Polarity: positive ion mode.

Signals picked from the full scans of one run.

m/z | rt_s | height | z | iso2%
191.146 | 201 | 2.6e1 | - | -
114.086 | 203 | 2.7e1 | - | -
115.967 | 203 | 1.4e1 | - | -
389.245 | 203 | 6.3e1 | - | -
552.600 | 203 | 2.6e1 | - | -
827.424 | 203 | 1.5e1 | - | -
117.936 | 204 | 1.0e1 | - | -
491.211 | 204 | 7.1e0 | - | -
158.967 | 204 | 8.8e1 | - | -
341.144 | 204 | 4.5e1 | - | -
361.110 | 204 | 2.3e1 | - | -
112.963 | 204 | 1.1e1 | - | -
428.191 | 204 | 8.1e0 | - | -
143.961 | 204 | 5.4e0 | - | -
141.963 | 205 | 3.7e1 | - | -
116.070 | 205 | 1.4e1 | - | -
100.508 | 205 | 6.1e0 | - | -
114.973 | 205 | 1.2e1 | - | -
611.291 | 205 | 6.1e0 | - | -
186.961 | 206 | 2.3e1 | - | -
599.171 | 207 | 2.3e1 | - | -
265.157 | 207 | 2.1e1 | - | -
130.969 | 208 | 4.9e1 | - | -
128.955 | 208 | 4.4e1 | - | -
693.104 | 209 | 6.6e1 | - | -
377.182 | 210 | 2.6e1 | - | -
116.074 | 210 | 1.5e1 | - | -
175.057 | 210 | 5.0e0 | - | -
422.203 | 210 | 1.1e1 | - | -
113.968 | 211 | 5.6e1 | - | -
113.964 | 211 | 3.7e1 | - | -
259.105 | 212 | 3.2e1 | - | -
155.002 | 212 | 1.1e1 | - | -
111.978 | 212 | 1.1e1 | - | -
515.306 | 212 | 7.1e0 | - | -
506.246 | 213 | 1.1e1 | - | -
117.093 | 213 | 1.0e2 | - | -
279.146 | 213 | 9.4e1 | - | -
130.971 | 213 | 4.8e1 | - | -
378.195 | 214 | 1.5e1 | - | -
128.959 | 215 | 3.7e1 | - | -
361.232 | 215 | 2.7e1 | - | -
114.074 | 216 | 1.4e1 | - | -
615.152 | 217 | 1.9e1 | - | -
112.959 | 218 | 8.1e0 | - | -
501.120 | 218 | 6.3e1 | - | -
627.120 | 218 | 1.5e1 | - | -
178.065 | 219 | 4.9e1 | - | -
468.051 | 219 | 3.9e1 | - | -
407.066 | 219 | 2.2e1 | - | -
595.181 | 220 | 2.9e1 | - | -
111.978 | 220 | 1.5e1 | - | -
169.983 | 220 | 9.2e0 | - | -
393.153 | 220 | 3.3e1 | - | -
359.233 | 221 | 2.8e1 | - | -
158.968 | 221 | 8.5e1 | - | -
128.952 | 222 | 3.5e1 | - | -
744.230 | 223 | 3.6e1 | - | -
111.024 | 224 | 2.6e1 | - | -
110.025 | 224 | 7.1e0 | - | -
507.195 | 225 | 1.6e1 | - | -
114.075 | 227 | 1.3e1 | - | -
772.386 | 227 | 1.2e1 | - | -
608.120 | 228 | 9.0e1 | - | -
1183.301 | 228 | 7.8e1 | - | -
1795.279 | 228 | 7.1e1 | - | -
405.180 | 228 | 6.0e1 | - | -
341.129 | 228 | 1.3e1 | - | -
1193.288 | 228 | 3.0e1 | - | -
1739.376 | 228 | 2.9e1 | - | -
128.953 | 229 | 2.1e1 | - | -
647.164 | 229 | 1.4e1 | - | -
158.969 | 229 | 5.8e1 | - | -
177.063 | 229 | 4.8e1 | - | -
603.136 | 230 | 1.3e2 | - | -
586.276 | 230 | 3.8e1 | - | -
609.127 | 230 | 4.7e1 | - | -
604.130 | 230 | 4.1e1 | - | -
407.178 | 230 | 3.1e1 | - | -
111.030 | 230 | 2.2e1 | - | -
635.070 | 231 | 6.1e1 | - | -
207.141 | 232 | 6.0e1 | - | -
619.109 | 232 | 5.1e1 | - | -
1183.257 | 232 | 6.5e1 | - | -
1198.221 | 232 | 4.7e1 | - | -
377.160 | 233 | 5.9e1 | - | -
569.144 | 233 | 3.4e1 | - | -
186.977 | 234 | 1.1e1 | - | -
664.085 | 235 | 1.1e2 | - | -
659.155 | 235 | 2.7e1 | - | -
665.099 | 235 | 1.2e2 | - | -
447.096 | 236 | 4.4e1 | - | -
516.133 | 237 | 4.5e1 | - | -
177.064 | 237 | 5.4e1 | - | -
757.233 | 238 | 1.2e2 | - | -
111.022 | 238 | 2.9e1 | - | -
128.953 | 238 | 3.0e1 | - | -
547.141 | 239 | 3.4e1 | - | -
111.987 | 239 | 1.6e1 | - | -
130.971 | 240 | 3.9e1 | - | -
158.967 | 241 | 7.2e1 | - | -
442.139 | 242 | 5.4e1 | - | -
130.974 | 242 | 3.8e1 | - | -
603.123 | 243 | 3.9e1 | - | -
619.081 | 243 | 7.5e1 | - | -
1746.283 | 243 | 7.3e1 | - | -
664.096 | 243 | 5.7e1 | - | -
565.723 | 244 | 9.1e1 | - | -
445.118 | 244 | 8.3e1 | - | -
1715.390 | 244 | 3.6e1 | - | -
438.005 | 245 | 6.0e1 | - | -
434.024 | 245 | 5.0e1 | - | -
340.495 | 245 | 2.4e1 | - | -
570.773 | 246 | 2.0e1 | - | -
610.270 | 246 | 1.1e2 | - | -
128.957 | 246 | 2.5e1 | - | -
141.961 | 249 | 3.1e1 | - | -
177.057 | 249 | 2.2e1 | - | -
1151.307 | 250 | 9.2e1 | - | -
445.112 | 250 | 4.9e1 | - | -
619.094 | 250 | 5.1e1 | - | -
154.974 | 251 | 9.5e0 | - | -
128.951 | 251 | 3.1e1 | - | -
159.110 | 252 | 1.2e2 | - | -
594.130 | 252 | 1.7e1 | - | -
177.062 | 253 | 8.3e1 | - | -
758.225 | 253 | 3.4e1 | - | -
721.368 | 253 | 1.8e1 | - | -
237.198 | 254 | 9.0e1 | - | -
611.173 | 254 | 8.6e1 | - | -
113.968 | 255 | 4.3e1 | - | -
130.972 | 256 | 4.8e1 | - | -
114.071 | 256 | 1.2e1 | - | -
339.075 | 256 | 7.8e1 | - | -
341.139 | 257 | 3.7e1 | - | -
587.192 | 259 | 1.0e1 | - | -
128.956 | 259 | 4.4e1 | - | -
535.163 | 261 | 6.6e1 | - | -
609.640 | 261 | 4.2e1 | - | -
111.022 | 261 | 3.7e1 | - | -
113.967 | 262 | 4.5e1 | - | -
577.154 | 262 | 4.0e1 | - | -
554.236 | 262 | 9.1e0 | - | -
105.037 | 262 | 1.2e2 | - | -
536.232 | 263 | 9.2e1 | - | -
337.053 | 263 | 4.5e1 | - | -
594.149 | 263 | 2.5e1 | - | -
538.250 | 263 | 2.3e1 | - | -
802.225 | 264 | 5.1e1 | - | -
793.305 | 264 | 1.8e1 | - | -
623.139 | 265 | 1.2e2 | - | -
1302.270 | 265 | 7.5e1 | - | -
626.937 | 265 | 3.4e1 | - | -
791.796 | 265 | 2.4e1 | - | -
1411.382 | 265 | 1.1e2 | - | -
804.423 | 267 | 5.8e1 | - | -
141.966 | 268 | 4.1e1 | - | -
346.238 | 268 | 4.1e1 | - | -
736.764 | 268 | 1.2e2 | 3 | -
737.741 | 268 | 3.9e1 | - | -
248.983 | 268 | 1.8e1 | - | -
515.240 | 270 | 3.8e1 | - | -
612.168 | 270 | 2.7e1 | - | -
803.217 | 270 | 4.8e1 | - | -
114.970 | 270 | 1.2e1 | - | -
358.311 | 271 | 7.7e1 | - | -
703.137 | 271 | 1.6e1 | - | -
777.100 | 271 | 7.9e1 | - | -
464.207 | 271 | 8.1e0 | - | -
701.134 | 272 | 7.1e1 | - | -
496.206 | 272 | 2.8e1 | - | -
627.173 | 272 | 2.7e1 | - | -
147.048 | 273 | 3.5e1 | - | -
112.027 | 273 | 8.1e0 | - | -
113.968 | 274 | 5.3e1 | - | -
158.968 | 274 | 9.2e1 | - | -
130.972 | 274 | 5.0e1 | - | -
790.209 | 275 | 9.2e1 | - | -
461.775 | 275 | 7.3e1 | - | -
618.283 | 275 | 7.0e1 | - | -
756.317 | 275 | 6.6e1 | - | -
791.243 | 275 | 4.2e1 | - | -
819.217 | 275 | 7.7e1 | - | -
536.240 | 275 | 5.2e1 | - | -
356.234 | 277 | 9.0e1 | - | -
113.966 | 277 | 4.3e1 | - | -
107.071 | 278 | 3.4e1 | - | -
612.162 | 278 | 1.3e1 | - | -
313.132 | 279 | 3.6e1 | - | -
668.166 | 280 | 1.3e2 | - | -
520.201 | 280 | 1.3e2 | - | -
137.064 | 280 | 9.5e1 | - | -
578.176 | 280 | 3.7e1 | - | -
148.054 | 281 | 5.4e1 | - | -
423.132 | 281 | 4.5e1 | - | -
113.970 | 283 | 4.9e1 | - | -
655.197 | 284 | 1.3e2 | - | -
866.493 | 284 | 2.3e1 | - | -
831.268 | 285 | 6.2e1 | - | -
595.170 | 285 | 1.3e2 | - | -
